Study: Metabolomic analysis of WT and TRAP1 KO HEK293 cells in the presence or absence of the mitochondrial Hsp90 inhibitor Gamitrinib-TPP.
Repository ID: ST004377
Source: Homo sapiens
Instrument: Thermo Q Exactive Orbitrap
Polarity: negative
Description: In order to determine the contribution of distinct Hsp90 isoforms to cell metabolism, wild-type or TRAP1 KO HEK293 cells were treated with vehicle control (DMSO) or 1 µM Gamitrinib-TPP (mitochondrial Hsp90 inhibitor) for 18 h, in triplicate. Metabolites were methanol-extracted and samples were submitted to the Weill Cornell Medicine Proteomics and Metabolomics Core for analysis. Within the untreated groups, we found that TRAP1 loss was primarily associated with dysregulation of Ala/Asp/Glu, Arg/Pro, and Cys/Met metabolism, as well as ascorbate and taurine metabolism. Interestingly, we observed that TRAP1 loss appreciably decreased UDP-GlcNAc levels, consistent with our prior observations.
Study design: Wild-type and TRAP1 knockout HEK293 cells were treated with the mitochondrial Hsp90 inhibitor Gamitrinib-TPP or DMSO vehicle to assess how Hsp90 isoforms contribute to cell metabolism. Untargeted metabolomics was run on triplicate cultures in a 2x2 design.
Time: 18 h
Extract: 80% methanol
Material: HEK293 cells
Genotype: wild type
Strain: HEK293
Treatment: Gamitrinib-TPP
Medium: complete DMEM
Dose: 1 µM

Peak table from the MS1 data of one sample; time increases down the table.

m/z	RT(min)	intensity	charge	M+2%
380.906	10.64	2.3e5	1	-
159.984	10.64	1.9e5	-	-
383.081	10.64	1.8e5	-	-
152.937	10.64	1.7e5	-	-
249.109	10.64	1.6e5	-	-
217.038	10.64	1.4e5	-	-
245.114	10.64	1.1e5	-	-
246.982	10.64	9.8e4	-	-
356.983	10.64	9.2e4	-	-
288.090	10.64	7.0e4	-	-
197.973	10.66	2.9e5	-	-
303.979	10.66	2.1e5	-	-
257.925	10.66	1.9e5	-	-
202.971	10.66	1.7e5	-	-
301.983	10.66	1.7e5	-	-
564.999	10.66	1.6e5	-	-
330.481	10.66	1.6e5	-	-
248.979	10.66	1.5e5	-	-
82.972	10.66	1.5e5	-	-
235.931	10.66	1.4e5	-	-
108.920	10.66	1.4e5	-	-
521.033	10.66	1.2e5	-	-
355.984	10.66	1.2e5	-	-
433.896	10.66	1.2e5	-	-
379.101	10.66	1.2e5	-	-
357.915	10.66	1.1e5	-	-
354.986	10.66	1.0e5	-	-
260.918	10.66	9.8e4	-	-
358.912	10.66	9.6e4	-	-
199.971	10.66	8.4e4	-	-
477.956	10.66	5.6e4	-	-
70.028	10.66	5.4e4	-	-
91.967	10.66	4.4e4	-	-
238.985	10.68	2.9e5	-	-
434.893	10.68	2.2e5	1	57
173.968	10.68	2.0e5	-	-
440.872	10.68	1.9e5	1	-
199.954	10.68	1.7e5	-	-
74.940	10.68	1.4e5	-	-
125.001	10.68	1.3e5	-	-
106.923	10.68	9.6e4	-	-
101.072	10.68	4.7e4	-	-
103.004	10.68	3.8e4	-	-
134.895	10.70	2.7e5	-	-
128.010	10.70	2.5e5	-	-
273.000	10.70	2.3e5	-	-
326.065	10.70	2.1e5	-	-
286.978	10.70	2.1e5	-	-
182.035	10.70	1.5e5	-	-
200.951	10.70	1.5e5	-	-
280.091	10.70	1.3e5	-	-
337.125	10.70	1.3e5	-	-
355.919	10.70	1.2e5	-	-
462.055	10.70	1.2e5	-	-
328.062	10.70	1.1e5	-	-
278.938	10.70	6.2e4	-	-
218.104	10.70	5.9e4	-	-
107.025	10.70	4.3e4	-	-
80.975	10.72	3.0e5	-	-
236.928	10.72	2.5e5	-	-
277.051	10.72	2.1e5	-	-
72.993	10.72	2.0e5	-	-
197.940	10.72	1.7e5	-	-
317.084	10.72	1.6e5	-	-
290.088	10.72	1.4e5	-	-
379.909	10.72	1.3e5	-	-
344.075	10.72	1.2e5	-	-
360.030	10.72	5.3e4	-	-
92.009	10.72	4.1e4	-	-
120.035	10.72	3.5e4	-	-
384.972	10.74	2.3e5	-	-
439.055	10.74	1.9e5	-	-
241.922	10.74	1.7e5	-	-
158.046	10.74	1.5e5	-	-
261.013	10.74	1.4e5	-	-
158.082	10.74	1.1e5	-	-
243.002	10.74	1.1e5	-	-
241.005	10.76	2.7e5	-	-
352.014	10.76	2.2e5	-	-
275.935	10.76	1.6e5	-	-
142.038	10.76	1.5e5	-	-
409.973	10.76	1.4e5	-	-
365.991	10.76	1.3e5	-	-
255.938	10.76	1.1e5	-	-
137.941	10.76	9.7e4	-	-
362.028	10.76	5.1e4	-	-
407.976	10.78	1.6e5	-	-
218.995	10.78	1.5e5	-	-
143.047	10.78	1.4e5	-	-
127.047	10.78	1.3e5	-	-
71.013	10.78	1.2e5	-	-
392.883	10.78	1.0e5	-	-
395.145	10.78	4.7e4	-	-
176.961	10.80	2.7e5	-	-
371.072	10.80	2.3e5	-	-
148.069	10.80	1.9e5	-	-
199.001	10.80	1.8e5	-	-
123.020	10.80	1.5e5	-	-
246.057	10.80	1.3e5	-	-
84.045	10.80	1.1e5	-	-
217.108	10.80	4.6e4	-	-
145.040	10.82	2.7e5	-	-
108.902	10.82	2.5e5	-	-
134.895	10.82	2.4e5	-	-
305.099	10.82	2.2e5	-	-
136.892	10.82	1.2e5	-	-
78.959	10.82	1.2e5	-	-
293.081	10.82	1.1e5	-	-
215.022	10.82	1.1e5	-	-
268.902	10.82	1.1e5	-	-
217.048	10.82	1.1e5	-	-
164.012	10.82	9.4e4	-	-
133.014	10.82	9.0e4	-	-
223.039	10.82	9.0e4	-	-
110.899	10.84	2.0e5	-	-
429.030	10.84	1.7e5	-	-
431.027	10.84	1.3e5	-	-
264.973	10.84	1.1e5	-	-
278.950	10.84	1.1e5	-	-
126.936	10.84	1.1e5	-	-
321.050	10.84	1.0e5	-	-
349.077	10.84	9.9e4	-	-
154.934	10.84	8.4e4	-	-
130.039	10.84	7.0e4	-	-
488.986	10.84	6.8e4	-	-
168.836	10.84	6.4e4	-	-
320.935	10.86	2.9e5	-	-
318.938	10.86	2.6e5	-	-
201.077	10.86	1.9e5	-	-
145.086	10.86	1.9e5	-	-
334.912	10.86	1.4e5	-	-
276.953	10.86	1.3e5	-	-
330.078	10.86	1.0e5	-	-
336.909	10.86	1.0e5	-	-
378.893	10.86	1.0e5	-	-
486.989	10.86	8.9e4	-	-
364.889	10.86	8.1e4	-	-
175.965	10.86	7.6e4	-	-
190.039	10.86	7.5e4	-	-
206.017	10.86	7.3e4	-	-
242.979	10.86	5.1e4	-	-
204.020	10.88	2.2e5	-	-
299.025	10.88	1.7e5	-	-
154.881	10.88	1.1e5	-	-
174.954	10.88	1.1e5	-	-
208.924	10.88	9.8e4	-	-
289.908	10.88	9.7e4	-	-
213.017	10.88	9.3e4	-	-
376.896	10.88	7.8e4	-	-
197.808	10.88	7.4e4	-	-
387.041	10.88	6.7e4	-	-
145.110	10.88	6.4e4	-	-
246.020	10.88	6.4e4	-	-
231.088	10.88	6.3e4	-	-
168.914	10.88	5.9e4	-	-
406.902	10.88	5.7e4	-	-
352.092	10.88	5.6e4	-	-
179.035	10.88	5.3e4	-	-
152.884	10.90	2.9e5	-	-
210.843	10.90	1.6e5	-	-
212.840	10.90	1.1e5	-	-
322.932	10.90	1.0e5	-	-
97.973	10.90	1.0e5	-	-
196.073	10.90	8.7e4	-	-
169.834	10.90	7.6e4	-	-
82.954	10.90	7.3e4	-	-
248.054	10.90	6.9e4	-	-
141.019	10.90	6.6e4	-	-
252.884	10.90	6.5e4	-	-
261.055	10.90	5.6e4	-	-
96.967	10.90	5.4e4	-	-
172.098	10.90	4.9e4	-	-
164.035	10.90	4.9e4	-	-
268.801	10.92	3.0e5	-	-
150.887	10.92	2.8e5	-	-
167.023	10.92	2.3e5	-	-
140.072	10.92	2.1e5	-	-
95.025	10.92	1.8e5	-	-
270.798	10.92	1.7e5	-	-
237.124	10.92	1.5e5	-	-
266.804	10.92	1.4e5	-	-
208.845	10.92	1.4e5	-	-
203.056	10.92	1.2e5	-	-
211.001	10.92	1.1e5	-	-
284.775	10.92	9.8e4	-	-
316.026	10.92	8.9e4	-	-
169.020	10.92	8.8e4	-	-
302.082	10.92	8.1e4	-	-
272.795	10.92	6.6e4	-	-
436.852	10.92	6.0e4	-	-
132.043	10.92	5.7e4	-	-
254.882	10.92	5.6e4	-	-
126.905	10.92	5.4e4	-	-
219.087	10.92	4.6e4	-	-
215.093	10.92	4.2e4	-	-
155.009	10.92	4.2e4	-	-
171.041	10.92	3.9e4	-	-
133.992	10.92	3.8e4	-	-
139.999	10.92	3.7e4	-	-
231.028	10.92	3.6e4	-	-
218.049	10.93	2.5e5	-	-
411.089	10.93	1.3e5	-	-
170.833	10.93	7.2e4	-	-
206.049	10.93	6.8e4	-	-
386.039	10.93	6.4e4	-	-
178.978	10.93	6.2e4	-	-
229.072	10.93	4.2e4	-	-
149.024	10.93	4.2e4	-	-
273.102	10.93	3.9e4	-	-
319.027	10.96	2.2e5	-	-
131.957	10.96	1.3e5	-	-
226.002	10.96	5.4e4	-	-
190.015	10.96	3.9e4	-	-
170.911	10.96	3.2e4	-	-
189.005	10.98	1.3e5	-	-
118.970	10.98	1.1e5	-	-
135.020	10.98	5.9e4	-	-
136.015	10.98	5.5e4	-	-
305.012	10.98	5.3e4	-	-
154.928	10.98	5.1e4	-	-
233.103	10.98	4.3e4	-	-
191.002	10.98	3.9e4	-	-
155.021	10.98	3.5e4	-	-
246.963	10.98	3.3e4	-	-
212.021	10.98	3.2e4	-	-
106.041	11.00	6.9e4	-	-
184.062	11.00	5.4e4	-	-
424.035	11.00	3.8e4	-	-
195.811	11.00	3.1e4	-	-
131.985	11.00	3.0e4	-	-
344.979	11.00	2.6e4	-	-
348.087	11.02	1.2e5	-	-
778.033	11.02	8.9e4	-	-
192.959	11.02	6.6e4	-	-
578.030	11.02	6.3e4	-	-
780.030	11.02	6.2e4	-	-
142.026	11.02	5.3e4	-	-
169.062	11.02	4.2e4	-	-
441.003	11.02	3.7e4	-	-
111.031	11.02	3.6e4	-	-
720.070	11.04	2.6e5	1	48
576.034	11.04	1.9e5	-	-
432.130	11.04	1.8e5	1	-
238.093	11.04	9.4e4	-	-
143.083	11.04	6.8e4	-	-
339.087	11.04	5.9e4	-	-
389.039	11.04	4.8e4	-	-
248.973	11.04	3.6e4	-	-
183.103	11.04	2.8e4	-	-
147.041	11.04	2.8e4	-	-
144.042	11.04	2.8e4	-	-
425.029	11.06	1.5e5	-	-
76.781	11.06	9.8e4	-	-
154.015	11.06	6.5e4	-	-
421.069	11.06	5.2e4	-	-
970.249	11.06	4.7e4	-	-
340.024	11.06	4.7e4	-	-
439.006	11.06	4.5e4	-	-
220.887	11.06	4.0e4	-	-
404.098	11.06	4.0e4	-	-
695.186	11.06	3.7e4	-	-
590.190	11.06	3.5e4	-	-
736.044	11.06	3.2e4	-	-
167.046	11.06	2.8e4	-	-
180.088	11.08	3.1e5	-	-
423.032	11.08	2.4e5	-	-
263.125	11.08	2.1e5	-	-
481.080	11.08	9.5e4	-	-
480.991	11.08	7.8e4	-	-
482.988	11.08	6.5e4	-	-
381.048	11.08	6.4e4	-	-
329.076	11.08	5.8e4	-	-
170.013	11.08	4.6e4	-	-
540.946	11.08	3.7e4	-	-
73.570	11.08	3.7e4	-	-
405.092	11.08	3.2e4	-	-
312.823	11.08	3.1e4	-	-
169.051	11.08	2.6e4	-	-
370.111	11.10	1.2e5	-	-
170.997	11.10	1.1e5	-	-
171.066	11.10	8.8e4	-	-
637.225	11.10	8.2e4	-	-
209.938	11.10	3.1e4	-	-
578.190	11.12	7.7e4	-	-
489.066	11.12	5.7e4	-	-
166.015	11.12	4.7e4	-	-
204.034	11.12	4.1e4	-	-
364.136	11.12	3.2e4	-	-
140.047	11.12	3.0e4	-	-
182.046	11.12	2.7e4	-	-
225.100	11.14	1.8e5	-	-
231.099	11.14	1.2e5	-	-
389.118	11.14	6.8e4	-	-
544.200	11.14	5.4e4	-	-
121.039	11.14	4.2e4	-	-
74.962	11.14	3.2e4	-	-
148.062	11.14	2.9e4	-	-
321.130	11.16	1.4e5	-	-
150.023	11.16	1.2e5	-	-
171.103	11.16	6.4e4	-	-
154.051	11.16	5.6e4	-	-
129.970	11.16	2.7e4	-	-
84.045	11.16	2.3e4	-	-
328.024	11.18	8.2e4	-	-
285.987	11.18	6.7e4	-	-
303.997	11.18	6.4e4	-	-
219.953	11.18	3.6e4	-	-
120.032	11.18	3.5e4	-	-
113.989	11.18	2.8e4	-	-
275.089	11.18	2.6e4	-	-
212.062	11.20	3.2e4	-	-
161.036	11.20	3.0e4	-	-
89.027	11.20	2.6e4	-	-
163.991	11.22	1.7e5	-	-
140.986	11.22	1.1e5	-	-
351.995	11.22	6.1e4	-	-
344.019	11.22	5.3e4	-	-
290.906	11.22	4.3e4	-	-
91.029	11.22	3.8e4	-	-
89.022	11.22	3.4e4	-	-
232.047	11.22	3.3e4	-	-
353.992	11.22	3.3e4	-	-
154.997	11.22	2.5e4	-	-
294.037	11.24	2.5e5	-	-
186.038	11.24	2.1e5	-	-
231.060	11.24	2.1e5	-	-
192.088	11.24	1.9e5	-	-
243.028	11.24	1.7e5	-	-
296.033	11.24	7.9e4	-	-
279.000	11.24	5.9e4	-	-
116.929	11.24	5.3e4	-	-
363.102	11.24	5.0e4	-	-
444.031	11.24	4.7e4	-	-
355.978	11.24	4.5e4	-	-
174.993	11.24	4.5e4	-	-
195.906	11.24	4.4e4	-	-
279.997	11.24	4.1e4	-	-
227.065	11.24	4.1e4	-	-
366.886	11.24	3.9e4	-	-
182.013	11.24	3.5e4	-	-
151.026	11.24	3.4e4	-	-
270.899	11.24	2.7e4	-	-
131.083	11.26	1.7e5	-	-
287.912	11.26	1.3e5	-	-
318.081	11.26	1.1e5	-	-
364.889	11.26	7.9e4	-	-
210.065	11.26	7.7e4	-	-
324.047	11.26	4.4e4	-	-
155.009	11.26	4.0e4	-	-
275.055	11.26	3.9e4	-	-
233.155	11.26	3.7e4	-	-
310.902	11.26	3.6e4	-	-
313.931	11.26	3.5e4	-	-
138.056	11.26	3.3e4	-	-
410.043	11.28	3.1e5	-	-
194.906	11.28	2.3e5	-	-
299.074	11.28	9.6e4	-	-
284.099	11.28	5.8e4	-	-
233.924	11.28	4.6e4	-	-
297.973	11.28	4.0e4	-	-
488.021	11.28	3.6e4	-	-
252.884	11.28	3.5e4	-	-
159.030	11.28	3.4e4	-	-
256.992	11.28	2.9e4	-	-
119.039	11.28	2.7e4	-	-
174.947	11.28	2.6e4	-	-
309.110	11.28	2.5e4	-	-
473.163	11.31	1.5e5	-	-
386.017	11.31	1.4e5	-	-
187.061	11.31	1.1e5	-	-
156.067	11.31	1.0e5	-	-
269.942	11.31	5.7e4	-	-
587.128	11.31	5.2e4	-	-
181.010	11.31	4.3e4	-	-
664.124	11.31	4.2e4	-	-
336.899	11.31	4.2e4	-	-
216.013	11.31	3.4e4	-	-
272.884	11.31	3.1e4	-	-
138.988	11.31	2.8e4	-	-
169.051	11.31	2.7e4	-	-
159.066	11.33	2.0e5	-	-
249.055	11.33	1.4e5	-	-
173.958	11.33	1.4e5	-	-
135.045	11.33	1.4e5	-	-
299.038	11.33	9.8e4	-	-
377.002	11.33	8.5e4	-	-
565.146	11.33	7.1e4	-	-
503.174	11.33	5.9e4	-	-
440.054	11.33	5.9e4	-	-
222.099	11.33	4.8e4	-	-
151.061	11.33	4.1e4	-	-
395.013	11.33	3.8e4	-	-
254.962	11.33	3.6e4	-	-
298.028	11.33	3.3e4	-	-
154.995	11.33	3.2e4	-	-
283.029	11.33	3.1e4	-	-
233.979	11.33	2.5e4	-	-
320.093	11.33	2.5e4	-	-
203.067	11.33	2.5e4	-	-
166.051	11.33	2.4e4	-	-
